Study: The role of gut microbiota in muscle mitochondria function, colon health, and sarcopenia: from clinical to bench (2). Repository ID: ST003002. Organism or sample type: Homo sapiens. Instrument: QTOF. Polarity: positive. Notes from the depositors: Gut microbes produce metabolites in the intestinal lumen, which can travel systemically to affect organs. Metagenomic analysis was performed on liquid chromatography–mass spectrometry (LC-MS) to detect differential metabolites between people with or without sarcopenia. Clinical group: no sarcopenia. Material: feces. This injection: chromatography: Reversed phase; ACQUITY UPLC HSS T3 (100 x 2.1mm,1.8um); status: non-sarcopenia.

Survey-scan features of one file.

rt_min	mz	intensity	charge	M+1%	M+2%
8.31	828.573	8.4e2	1	71	-
8.34	783.575	1.1e3	-	-	-
8.35	373.274	5.8e2	-	-	-
8.35	355.262	4.0e2	-	-	-
8.35	472.341	3.2e2	-	-	-
8.35	300.289	2.7e2	-	-	-
8.35	476.305	1.1e3	1	42	-
8.35	830.640	6.3e2	-	-	-
8.35	349.198	3.0e2	-	-	-
8.36	897.675	6.5e2	-	-	-
8.36	558.295	6.4e2	-	-	-
8.36	898.679	6.2e2	-	-	-
8.36	309.205	4.5e2	-	-	-
8.38	427.363	2.8e2	-	-	-
8.40	314.269	9.9e2	-	-	-
8.40	409.256	4.7e2	-	-	-
8.40	269.211	2.9e2	-	-	-
8.40	284.295	5.5e2	-	-	-
8.40	293.210	5.3e2	-	-	-
8.40	251.201	3.4e2	-	-	-
8.41	328.248	3.7e2	-	-	-
8.41	459.346	3.2e2	-	-	-
8.42	441.336	4.9e2	-	-	-
8.42	331.340	3.5e2	-	-	-
8.43	311.222	4.1e2	-	-	-
8.44	256.964	9.5e2	-	-	-
8.44	517.348	4.3e2	-	-	-
8.44	281.247	1.0e3	-	-	-
8.44	353.266	4.6e2	-	-	-
8.44	291.193	3.6e2	-	-	-
8.44	82.998	2.7e2	-	-	-
8.45	313.274	8.4e2	-	-	-
8.45	309.242	8.3e2	-	-	-
8.45	385.342	6.1e2	-	-	-
8.45	331.284	4.4e2	-	-	-
8.45	332.280	4.1e2	-	-	-
8.46	356.352	1.2e3	1	26	-
8.46	263.237	5.8e2	-	-	-
8.46	95.086	3.1e2	-	-	-
8.47	466.352	1.0e3	-	-	-
